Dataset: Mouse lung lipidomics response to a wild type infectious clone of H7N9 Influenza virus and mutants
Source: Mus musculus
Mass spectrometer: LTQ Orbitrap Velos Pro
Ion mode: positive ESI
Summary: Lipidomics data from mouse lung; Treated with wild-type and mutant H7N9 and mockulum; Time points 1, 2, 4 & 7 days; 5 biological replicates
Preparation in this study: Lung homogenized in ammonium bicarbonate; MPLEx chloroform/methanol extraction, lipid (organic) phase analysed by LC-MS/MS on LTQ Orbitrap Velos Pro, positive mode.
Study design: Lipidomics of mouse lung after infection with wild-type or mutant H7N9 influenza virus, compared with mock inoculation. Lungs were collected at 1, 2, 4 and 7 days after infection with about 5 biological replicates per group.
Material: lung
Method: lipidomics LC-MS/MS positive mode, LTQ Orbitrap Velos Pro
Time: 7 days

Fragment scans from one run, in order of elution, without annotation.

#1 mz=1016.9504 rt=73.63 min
601.714/13.09
602.576/36.94
603.581/33.84
604.619/21.23
605.661/23.07
630.612/16.58
631.654/19.51
715.743/29.10
716.716/59.62
717.735/79.83
718.714/39.67
719.745/44.63
999.149/17.10
1000.006/100.00

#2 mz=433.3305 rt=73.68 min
85.116/33.28
99.080/17.61
127.080/54.83
141.081/62.11
149.002/19.09
275.107/95.95
289.108/100.00
293.161/28.64
307.184/25.56
319.114/5.06
320.922/22.77
322.919/19.76
415.393/15.64
416.336/5.08

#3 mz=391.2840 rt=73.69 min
113.082/33.72
148.928/100.00
166.958/21.00
261.039/18.27
279.083/98.93
279.734/4.17
373.319/12.04

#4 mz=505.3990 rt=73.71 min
283.159/5.84
429.343/4.32
431.407/6.32
442.394/5.80
445.374/15.26
447.362/10.66
459.417/4.36
460.332/15.27
469.424/11.65
486.579/5.62
487.448/100.00
488.296/21.50
489.168/4.46
497.054/5.75

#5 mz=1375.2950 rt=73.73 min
992.384/10.37
1179.119/15.14
1250.598/14.28
1276.160/8.70
1301.914/9.44
1313.274/8.61
1314.594/11.46
1316.440/13.96
1318.077/10.31
1329.125/14.83
1340.334/12.35
1357.145/15.36
1358.538/100.00
1359.518/27.00

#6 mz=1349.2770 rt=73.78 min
355.091/22.84
429.169/50.03
549.453/11.45
931.724/9.86
1192.171/10.62
1233.656/14.37
1290.586/24.11
1291.475/10.69
1292.524/12.66
1299.632/15.74
1303.770/31.25
1314.311/50.83
1332.339/100.00
1333.945/10.06

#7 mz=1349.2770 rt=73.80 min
598.595/6.45
917.942/8.78
1108.521/7.54
1271.363/8.45
1282.140/10.56
1289.609/14.27
1290.453/8.39
1291.377/5.47
1303.710/8.46
1304.417/5.47
1313.425/7.44
1330.453/11.49
1331.448/100.00
1332.484/12.40

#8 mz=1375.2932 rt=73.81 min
745.866/10.36
974.207/8.86
1147.329/11.01
1174.349/9.02
1189.705/11.17
1255.207/12.50
1269.669/6.14
1287.537/11.78
1313.580/27.06
1315.571/17.74
1317.170/24.78
1343.330/7.59
1357.473/100.00
1358.668/10.31

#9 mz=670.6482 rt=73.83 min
385.288/7.74
414.376/16.58
425.369/9.44
482.352/9.52
571.391/8.14
582.781/9.40
607.467/13.39
610.492/10.33
612.511/11.20
625.544/15.57
634.531/11.48
635.508/9.97
652.555/100.00
653.460/60.75

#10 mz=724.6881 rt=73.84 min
361.255/24.53
364.328/70.82
370.710/7.28
561.456/6.02
623.503/31.10
625.558/7.65
643.629/7.28
661.606/17.35
664.612/7.78
666.513/13.35
679.516/83.49
688.589/7.17
706.619/100.00
707.502/28.92

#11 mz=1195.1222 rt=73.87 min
1022.021/4.20
1096.132/4.12
1176.301/9.09
1177.317/15.26
1178.203/100.00

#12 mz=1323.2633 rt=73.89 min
534.762/14.47
1136.502/14.76
1192.875/14.92
1261.309/18.44
1263.399/47.92
1264.436/16.95
1278.537/17.30
1279.938/21.00
1281.029/14.59
1287.433/17.42
1288.460/14.63
1294.032/32.95
1304.741/29.47
1305.424/100.00

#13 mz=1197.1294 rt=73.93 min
546.505/4.93
681.717/5.98
1024.131/5.09
1098.206/5.98
1161.369/5.50
1178.482/16.26
1179.220/49.57
1180.300/100.00

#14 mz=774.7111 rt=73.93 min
100.112/7.37
184.073/100.00

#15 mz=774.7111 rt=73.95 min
183.991/18.98
369.326/100.00
390.317/6.09
633.666/7.84
714.735/4.34
738.723/4.88
739.588/4.38
756.695/34.16
757.695/34.69

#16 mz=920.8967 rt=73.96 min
184.073/100.00
487.052/4.07

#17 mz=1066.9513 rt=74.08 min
653.704/8.46
717.723/8.13
719.712/7.71
745.840/12.03
764.599/5.95
904.561/6.84
1006.979/5.70
1008.623/7.73
1009.325/7.41
1021.333/8.90
1025.153/5.98
1048.309/26.41
1049.248/100.00
1050.124/71.57

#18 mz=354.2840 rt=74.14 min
103.064/100.00
175.054/68.12
336.378/7.91
337.225/29.27

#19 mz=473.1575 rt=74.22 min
103.075/4.21
116.968/18.90
195.036/100.00
237.083/36.25
417.218/6.05

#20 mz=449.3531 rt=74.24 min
85.097/28.59
86.083/13.23
99.078/18.99
100.049/11.66
141.076/73.14
142.074/65.43
143.057/14.37
289.030/32.15
290.121/97.56
291.109/100.00
308.166/34.45
309.156/38.31
389.302/11.82
431.368/78.42

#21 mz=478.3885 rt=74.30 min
433.301/100.00
460.460/18.95
461.219/12.99

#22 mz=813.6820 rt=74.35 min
184.046/100.00
628.602/9.35
795.807/34.81

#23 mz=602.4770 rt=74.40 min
156.162/29.49
263.247/16.21
265.289/15.08
319.336/14.49
503.516/11.81
528.506/14.16
539.505/16.07
542.544/10.71
544.464/13.20
566.444/15.05
567.491/14.06
583.919/20.94
584.601/100.00
585.592/50.59

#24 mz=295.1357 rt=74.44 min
123.082/6.69
137.105/8.52
149.058/5.77
151.085/5.32
206.974/40.60
221.212/6.04
225.082/7.09
235.195/16.30
237.044/47.02
249.214/7.88
253.141/7.98
259.230/15.78
277.183/100.00
278.058/8.80

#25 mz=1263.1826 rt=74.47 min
395.433/6.30
415.456/5.33
533.541/6.62
601.662/6.12
613.792/7.35
667.787/5.29
681.646/9.66
693.582/5.47
817.922/9.11
886.031/5.09
1090.174/7.73
1164.153/5.92
1245.464/15.08
1246.347/100.00

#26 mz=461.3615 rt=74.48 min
83.060/6.71
85.096/22.13
99.118/33.18
141.074/61.96
149.052/9.82
155.113/50.34
289.104/100.00
303.124/79.93
307.158/32.74
321.213/26.78
405.327/4.39
443.372/19.59

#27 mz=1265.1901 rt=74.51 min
1246.575/5.48
1247.340/9.53
1248.264/100.00

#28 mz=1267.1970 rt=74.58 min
603.649/8.55
802.744/6.85
933.892/6.89
1026.272/7.63
1095.348/7.15
1167.473/7.10
1178.302/8.01
1179.641/10.43
1207.453/11.32
1222.405/6.96
1232.215/17.90
1248.505/16.34
1249.290/46.12
1250.268/100.00

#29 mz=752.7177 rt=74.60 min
361.202/33.60
364.246/61.55
370.458/9.07
389.430/20.40
392.310/100.00
611.662/9.21
628.599/6.51
647.520/8.71
689.985/7.17
692.863/12.35
707.624/10.33
717.583/7.41
734.652/87.00
735.592/98.28

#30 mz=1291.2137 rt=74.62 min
644.020/5.81
895.213/8.06
1011.989/6.50
1190.345/6.03
1192.400/5.52
1218.443/7.41
1232.496/22.60
1235.488/8.59
1250.146/10.78
1256.569/11.99
1261.268/5.52
1273.860/33.25
1274.489/100.00
1275.499/10.85

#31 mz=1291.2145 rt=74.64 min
1173.668/10.58
1203.327/7.75
1228.460/8.10
1229.474/7.77
1231.556/40.32
1233.502/14.74
1246.207/8.28
1249.324/8.70
1254.356/8.89
1255.378/11.80
1256.385/15.53
1272.514/33.38
1273.599/100.00
1274.585/39.06

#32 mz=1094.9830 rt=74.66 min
716.690/5.84
747.743/7.09
773.877/20.90
839.274/5.95
926.823/6.06
1035.143/10.40
1037.228/7.36
1038.341/7.21
1049.069/12.45
1053.281/15.67
1059.378/5.84
1076.432/39.56
1077.262/100.00
1078.092/27.18

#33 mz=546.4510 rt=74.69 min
447.377/100.00
527.569/5.80
528.521/18.54
529.400/26.90

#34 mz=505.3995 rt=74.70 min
282.208/5.17
283.134/5.82
353.330/4.89
417.048/8.90
431.365/5.09
445.437/17.40
447.210/16.43
459.446/13.95
460.423/20.58
463.474/6.51
470.446/6.95
487.440/100.00
488.514/34.64
497.321/8.64

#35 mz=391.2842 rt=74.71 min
71.104/13.49
113.088/30.88
148.984/98.05
166.976/21.33
261.049/25.59
279.080/100.00
373.320/9.69

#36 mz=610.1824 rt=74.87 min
100.112/9.87
149.045/46.80
167.055/9.40
221.084/55.96
239.095/26.61
266.999/17.76
281.051/34.94
283.263/11.95
285.010/100.00
299.062/42.07
344.976/16.61
355.070/74.71
400.984/27.54
418.994/14.72

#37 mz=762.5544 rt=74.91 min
183.984/30.47
607.514/7.70
663.505/100.00
744.730/10.28
745.798/8.07

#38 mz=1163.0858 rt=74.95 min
861.853/100.00
889.847/91.55
917.965/4.49
1145.198/5.47

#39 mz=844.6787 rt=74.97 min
184.051/100.00
547.649/4.95
573.638/4.53
808.983/4.15
809.850/5.15
826.743/36.99
827.788/14.81

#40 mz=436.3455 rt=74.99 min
100.090/55.27
391.243/100.00
417.410/6.20
418.346/19.58
419.324/7.25

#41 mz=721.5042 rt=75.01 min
183.984/100.00
185.008/25.26
477.390/9.52
591.495/23.62
643.497/11.37
647.509/11.01
661.570/51.64
663.607/12.99
676.691/20.38
685.786/22.11
686.740/11.14
703.083/37.47
703.740/99.88
704.800/17.55

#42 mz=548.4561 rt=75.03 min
305.193/10.25
306.238/11.16
418.364/10.39
448.375/18.57
449.393/44.36
474.538/11.04
475.424/17.98
488.281/13.85
490.466/12.73
503.467/17.19
512.496/12.50
513.431/12.13
530.452/100.00
531.445/50.15

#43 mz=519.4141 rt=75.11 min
281.028/6.34
389.288/5.99
420.347/9.22
445.356/7.43
459.412/11.38
461.386/16.58
473.531/6.20
474.364/10.74
477.462/6.70
483.514/11.80
500.828/20.84
501.478/100.00
502.430/37.99
503.245/9.20

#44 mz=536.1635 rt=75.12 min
100.112/14.51
147.065/5.11
149.045/59.33
167.055/12.47
221.084/11.03
223.063/10.47
239.094/5.77
281.051/82.03
299.062/100.00
326.966/6.16
341.018/10.35
344.976/21.74
359.029/15.95
415.036/48.00

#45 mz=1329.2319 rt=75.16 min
289.122/6.44
750.595/14.49
902.771/6.34
920.972/6.16
980.194/8.42
1077.423/5.84
1106.840/9.26
1121.440/5.87
1285.624/12.03
1293.577/5.64
1294.432/6.08
1312.340/100.00
1313.295/18.18
1320.809/5.60

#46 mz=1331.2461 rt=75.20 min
311.249/4.13
626.745/4.31
1159.232/5.56
1233.364/8.20
1313.544/4.64
1315.359/100.00

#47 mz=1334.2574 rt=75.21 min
339.231/5.24
573.762/4.53
614.880/4.99
689.861/6.59
756.426/5.41
820.049/5.05
919.875/4.88
955.766/5.68
1093.117/4.80
1106.230/4.95
1274.335/7.23
1288.440/6.05
1316.335/43.24
1317.404/100.00

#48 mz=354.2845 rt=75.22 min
103.049/100.00
175.053/68.60
336.380/7.29
337.218/31.52

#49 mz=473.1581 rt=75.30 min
116.968/20.64
195.036/100.00
237.083/40.53
417.219/6.48

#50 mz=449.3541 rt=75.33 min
99.089/24.95
100.132/11.73
141.026/76.61
142.080/66.70
143.140/17.59
289.040/37.92
290.103/100.00
291.107/96.00
308.131/27.47
309.145/32.62
389.374/11.30
391.318/11.73
431.324/62.74
432.248/12.85

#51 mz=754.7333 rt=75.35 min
392.348/17.31
495.492/13.46
509.574/8.91
613.646/23.41
619.495/10.29
655.665/6.63
691.645/6.46
694.636/8.75
695.513/27.07
696.506/14.73
709.598/6.83
736.624/100.00
737.628/42.68
754.734/81.48

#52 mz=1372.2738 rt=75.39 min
691.884/8.77
699.085/9.38
782.747/14.04
1234.060/14.06
1277.334/11.95
1294.983/14.36
1303.240/5.54
1304.354/7.51
1311.515/20.00
1313.328/17.02
1327.535/13.17
1335.492/11.58
1337.462/17.18
1355.440/100.00

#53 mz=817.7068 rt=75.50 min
184.027/100.00
184.983/17.03
185.990/4.83
757.854/4.09
799.149/6.87
799.809/25.85

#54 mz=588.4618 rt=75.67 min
123.109/5.87
142.057/30.66
313.367/5.87
321.380/5.74
447.352/12.83
458.378/6.11
489.520/8.93
525.385/11.69
528.481/8.47
543.491/8.69
552.681/10.75
553.520/8.80
570.466/100.00
571.503/45.31

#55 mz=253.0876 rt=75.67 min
100.112/8.43
108.927/73.00
109.101/4.03
116.968/6.87
126.937/13.26
132.963/21.59
149.132/4.28
150.973/6.36
168.984/100.00
195.036/5.13
211.031/14.73

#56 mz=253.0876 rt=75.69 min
59.068/5.33
123.071/4.29
168.973/6.79
175.177/4.23
193.018/15.67
195.130/13.75
207.171/7.38
210.994/100.00
217.160/8.95
225.278/4.51
235.148/54.44
236.213/4.11

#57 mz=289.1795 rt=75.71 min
106.089/52.44
135.131/9.60
161.131/10.97
177.033/8.04
191.190/7.59
205.141/11.40
227.202/11.65
228.248/27.83
229.101/62.99
230.094/8.30
243.301/7.54
247.176/10.58
271.186/100.00
272.132/27.34

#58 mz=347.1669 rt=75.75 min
123.062/6.79
149.139/7.53
151.082/10.31
221.132/8.40
235.121/6.27
237.065/22.18
287.192/15.06
289.243/6.95
301.303/18.38
302.141/8.80
305.038/35.50
311.194/18.77
329.317/100.00
330.259/26.88

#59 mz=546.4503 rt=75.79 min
447.267/100.00
528.595/8.60
529.451/12.45

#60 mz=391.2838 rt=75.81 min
71.101/11.48
113.063/34.01
148.977/94.43
166.968/20.04
260.972/20.28
279.132/100.00
373.342/12.30

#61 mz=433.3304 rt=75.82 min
85.120/33.20
99.098/15.36
127.054/58.69
141.047/66.94
148.956/19.35
275.110/100.00
289.161/89.01
293.141/28.37
307.183/22.42
318.944/5.99
320.950/37.62
322.911/31.54
415.436/20.13
416.334/5.30

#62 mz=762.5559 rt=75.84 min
100.112/81.98
184.073/100.00
495.265/6.34
551.327/13.33
607.390/9.26

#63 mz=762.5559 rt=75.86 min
184.009/25.27
607.419/7.26
663.446/100.00
664.111/5.76
744.709/7.01
745.750/4.47

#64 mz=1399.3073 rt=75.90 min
355.402/39.02
481.539/28.49
495.602/35.53
583.471/27.51
649.587/37.30
1147.015/81.06
1156.284/45.06
1300.486/43.62
1314.554/48.49
1345.453/49.58
1361.426/45.43
1363.247/53.47
1381.349/54.30
1382.364/100.00

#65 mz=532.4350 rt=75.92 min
402.440/6.30
433.296/48.36
451.234/6.96
469.291/7.90
472.350/8.52
474.349/5.47
475.452/5.39
487.393/10.17
496.451/5.10
497.253/11.41
514.351/63.67
515.437/100.00

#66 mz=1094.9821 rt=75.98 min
631.712/9.03
793.605/18.33
821.933/20.93
1020.263/12.52
1032.499/19.45
1034.346/22.82
1051.176/19.14
1059.134/7.95
1060.115/20.41
1066.303/9.45
1076.317/58.38
1077.255/83.76
1078.076/100.00
1086.414/7.93

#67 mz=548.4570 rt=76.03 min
305.202/14.56
306.223/13.16
418.261/13.56
448.418/15.91
449.437/43.29
475.374/13.76
485.422/7.86
488.410/10.78
490.444/9.41
503.279/9.00
513.289/15.60
529.535/9.73
530.435/100.00
531.422/39.65

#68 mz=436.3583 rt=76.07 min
100.044/77.15
322.915/4.10
391.245/100.00
417.406/4.54
418.343/20.23
419.262/6.96

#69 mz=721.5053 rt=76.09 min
184.026/75.52
185.119/21.81
533.499/15.75
575.573/11.28
578.513/11.47
591.474/19.06
633.542/14.52
658.656/11.77
660.693/12.10
661.459/100.00
663.375/22.60
676.792/22.17
703.581/93.00
704.803/26.84

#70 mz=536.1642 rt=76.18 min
100.112/15.99
147.066/4.55
149.045/59.03
167.055/11.62
221.084/13.28
223.063/10.66
239.095/6.20
281.051/81.54
299.062/100.00
326.966/7.09
341.018/11.02
344.976/23.44
359.028/15.14
415.036/47.22

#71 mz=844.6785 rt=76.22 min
183.950/100.00
826.701/27.03
827.802/11.53

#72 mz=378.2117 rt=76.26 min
99.136/16.80
101.067/7.61
111.085/7.76
113.062/9.81
123.146/13.37
141.119/8.25
248.164/11.49
315.248/10.35
318.146/26.44
333.261/10.93
336.138/16.70
343.301/8.90
360.274/100.00
361.185/55.08

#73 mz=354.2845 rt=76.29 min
103.065/100.00
175.079/67.92
337.270/29.10

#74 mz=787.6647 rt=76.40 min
184.004/100.00
769.123/7.49
769.839/43.90

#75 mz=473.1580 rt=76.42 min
100.112/4.46
103.075/7.50
116.968/22.78
195.036/100.00
237.083/37.43
361.159/5.16
417.218/8.67

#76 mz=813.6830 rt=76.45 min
184.004/100.00
628.667/9.61
795.010/4.26
795.768/29.66

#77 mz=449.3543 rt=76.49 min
86.101/10.50
99.002/21.55
100.118/10.36
141.132/74.41
142.149/56.15
143.187/14.20
289.243/37.08
290.247/100.00
291.176/85.40
308.246/27.71
309.256/29.39
389.336/9.39
431.405/65.97
432.476/12.54

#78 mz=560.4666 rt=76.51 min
276.794/7.43
430.406/13.16
447.264/8.22
460.762/8.76
461.494/83.25
497.361/13.13
500.531/11.32
502.507/19.65
515.419/8.95
518.517/8.01
525.476/11.18
542.534/100.00
543.459/51.90
551.808/10.59

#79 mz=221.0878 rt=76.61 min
90.952/4.12
102.952/6.08
104.968/13.02
116.968/10.70
118.984/100.00
132.999/4.84
161.030/34.79
179.041/16.09
221.087/37.43

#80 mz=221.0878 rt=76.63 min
59.072/5.69
109.090/5.74
121.127/9.39
122.947/7.40
151.156/5.81
161.032/28.83
163.109/20.58
165.021/11.65
175.144/19.62
177.182/6.05
179.150/17.69
193.158/6.20
203.113/100.00
204.024/8.76

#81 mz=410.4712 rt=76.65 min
123.012/5.50
216.982/15.53
311.162/9.22
350.193/22.61
352.318/7.85
354.340/6.32
364.228/8.54
365.352/11.10
368.267/7.71
369.095/7.00
374.269/6.19
375.239/6.75
392.250/100.00
393.316/38.77

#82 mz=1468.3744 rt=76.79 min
476.530/65.15
510.734/65.33
545.475/77.98
577.588/65.75
734.972/100.00
748.693/72.95
815.929/96.58
1262.371/51.35
1380.500/73.79
1412.711/84.16
1426.557/70.43
1428.891/75.46
1439.473/98.02
1450.694/84.16

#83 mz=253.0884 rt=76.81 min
59.072/6.34
123.117/4.32
169.037/8.55
193.090/14.07
195.065/17.63
197.207/4.82
207.228/8.51
211.022/100.00
217.152/9.33
235.176/47.46

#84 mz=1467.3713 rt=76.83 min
347.160/17.56
353.377/17.21
503.481/41.46
668.931/7.58
846.825/17.70
871.811/31.16
1120.986/80.22
1213.591/43.35
1234.726/47.68
1284.722/60.20
1313.385/15.54
1423.399/35.36
1449.521/100.00
1450.696/51.04

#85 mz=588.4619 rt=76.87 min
142.012/35.12
156.125/6.02
456.242/5.84
458.260/7.49
471.326/6.10
489.427/14.16
525.448/9.06
527.942/7.72
528.552/24.95
530.365/7.12
553.407/12.68
569.636/9.05
570.509/100.00
571.554/37.26

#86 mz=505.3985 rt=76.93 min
174.204/7.70
282.116/6.37
295.234/7.19
347.149/7.35
393.264/9.68
417.223/9.51
445.435/19.73
447.266/20.19
459.510/11.84
460.444/10.44
469.364/8.54
486.433/6.16
487.516/100.00
496.999/15.45

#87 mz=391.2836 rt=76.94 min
113.070/33.23
148.939/97.90
166.938/19.06
261.075/23.14
279.095/100.00
373.256/10.97

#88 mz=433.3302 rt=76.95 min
99.086/14.61
127.096/60.89
141.093/67.97
148.976/17.16
211.033/4.62
275.088/100.00
289.073/90.87
293.139/25.66
307.182/23.52
318.899/4.59
320.955/36.11
322.923/34.11
415.364/19.74
416.264/7.15

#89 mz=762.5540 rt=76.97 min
100.112/79.74
184.073/100.00
495.265/6.10
551.327/12.13
607.390/8.84

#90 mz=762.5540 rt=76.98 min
184.017/26.42
607.540/8.41
663.476/100.00
744.715/6.42

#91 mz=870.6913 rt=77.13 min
184.011/100.00
549.702/4.77
573.558/8.94
575.638/9.72
599.587/5.53
685.876/5.19
810.906/5.89
812.654/17.07
835.313/5.02
851.966/10.50
852.871/50.20
853.873/25.78
